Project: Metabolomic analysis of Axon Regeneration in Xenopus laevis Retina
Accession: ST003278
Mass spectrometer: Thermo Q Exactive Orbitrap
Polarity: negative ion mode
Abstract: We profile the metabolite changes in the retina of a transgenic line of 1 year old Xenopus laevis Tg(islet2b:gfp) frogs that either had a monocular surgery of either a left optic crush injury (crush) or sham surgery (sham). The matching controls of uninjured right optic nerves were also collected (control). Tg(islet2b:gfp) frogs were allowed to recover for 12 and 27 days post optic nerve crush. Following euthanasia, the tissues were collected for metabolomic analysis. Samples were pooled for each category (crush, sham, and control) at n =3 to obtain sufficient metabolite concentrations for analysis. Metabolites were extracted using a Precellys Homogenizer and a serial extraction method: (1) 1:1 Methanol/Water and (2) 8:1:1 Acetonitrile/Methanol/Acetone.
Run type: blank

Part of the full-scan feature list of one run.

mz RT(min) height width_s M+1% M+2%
119.9458 5.37 4.5e3 28 - -
172.9404 5.37 4.5e3 20 - -
144.9763 5.37 4.2e3 16 - -
160.8468 5.37 3.0e3 20 - -
162.8600 5.37 2.5e3 20 - -
142.9806 5.37 2.3e3 13 - -
124.9042 5.37 2.2e3 33 - -
220.8706 5.37 2.2e3 19 - -
229.7906 5.37 2.2e3 25 - -
212.8342 5.37 2.1e3 23 - -
264.9344 5.37 1.8e3 29 - -
114.9351 5.37 1.8e3 13 - -
156.8726 5.37 1.8e3 13 - -
121.9428 5.37 1.6e3 18 - -
132.8260 5.37 1.6e3 20 - -
165.9020 5.37 1.5e3 33 - -
189.8916 5.37 1.2e3 20 - -
87.7087 5.37 1.2e3 24 - -
208.9339 5.41 7.8e3 35 - -
160.9145 5.41 5.3e3 20 - -
96.9208 5.41 3.5e3 24 - -
162.9115 5.41 3.3e3 41 - -
230.8995 5.41 2.5e3 23 - -
160.8628 5.41 2.2e3 13 - -
197.9626 5.41 1.9e3 31 - -
183.9193 5.41 1.1e3 21 - -
218.9629 5.45 5.1e3 38 - -
187.8936 5.45 3.4e3 54 - -
162.8937 5.45 3.1e3 45 - -
162.8438 5.45 2.7e3 13 - -
208.0691 5.45 2.5e3 7 - -
160.8482 5.45 2.5e3 24 - -
333.7996 5.45 2.1e3 24 - -
206.9440 5.45 1.7e3 9 - -
214.8324 5.45 1.6e3 27 - -
130.9914 5.45 1.5e3 17 - -
100.9036 5.45 1.3e3 19 - -
91.0061 5.45 1.2e3 11 - -
87.7110 5.49 1.4e3 9 - -
160.8672 5.52 1.5e3 28 - -
172.8311 5.52 1.3e3 8 - -
227.7934 5.56 1.1e4 28 - -
170.8324 5.56 3.6e3 19 - -
134.8679 5.56 2.8e3 15 - -
131.0352 5.56 1.3e3 9 - -
179.8632 5.56 1.0e3 8 - -
315.8775 5.56 9.4e2 25 - -
254.9054 5.56 8.8e2 24 - -
158.8737 5.56 5.5e2 11 - -
132.8641 5.59 5.0e3 10 - -
176.8165 5.59 3.5e3 23 - -
100.0027 5.59 1.4e3 9 - -
171.8312 5.59 1.2e3 9 - -
132.8512 5.59 9.6e2 9 - -
368.0838 5.59 8.7e2 10 - -
156.9113 5.59 8.1e2 11 - -
230.7660 5.59 7.3e2 13 - -
190.9277 5.62 1.3e4 5 - -
246.8048 5.62 4.9e3 18 - -
180.8778 5.62 4.8e3 15 - -
244.8066 5.62 4.3e3 20 - -
119.0338 5.62 2.6e3 27 - -
182.0217 5.62 2.3e3 31 - -
248.8022 5.62 1.6e3 21 - -
100.9037 5.62 1.3e3 7 - -
263.1150 5.62 1.2e3 12 - -
288.8585 5.62 1.1e3 32 - -
312.7312 5.62 7.8e2 13 - -
108.9344 5.62 7.6e2 13 - -
197.9225 5.62 7.1e2 12 - -
186.9174 5.62 6.5e2 12 - -
121.9119 5.65 9.6e2 12 - -
87.7153 5.65 7.2e2 8 - -
156.8725 5.68 9.5e2 8 - -
148.9055 5.70 3.0e3 6 - -
366.8747 5.70 1.1e3 18 - -
254.7624 5.70 1.0e3 19 - -
222.7901 5.70 8.3e2 13 - -
152.9376 5.70 8.3e2 13 - -
192.0506 5.70 7.2e2 14 - -
254.1244 5.70 5.3e2 16 - -
170.9433 5.73 1.3e4 43 - -
105.0180 5.73 8.1e3 6 - -
306.9191 5.73 5.1e3 17 - -
384.9353 5.73 4.3e3 19 - -
150.9405 5.73 2.1e3 16 - -
330.9635 5.73 2.1e3 19 - -
332.9219 5.73 1.5e3 27 - -
87.7129 5.73 1.0e3 12 - -
432.8650 5.75 1.2e3 38 - -
252.9471 5.75 1.0e3 8 - -
317.9511 5.75 8.1e2 16 - -
272.9316 5.75 7.6e2 17 - -
434.8620 5.75 5.9e2 20 - -
254.9167 5.75 3.3e2 11 - -
789.3643 5.78 8.7e2 8 - -
87.7072 5.78 4.7e2 8 - -
172.0907 5.84 3.6e2 13 - -
160.8411 5.89 1.7e4 14 - -
105.0180 5.89 1.1e4 6 - -
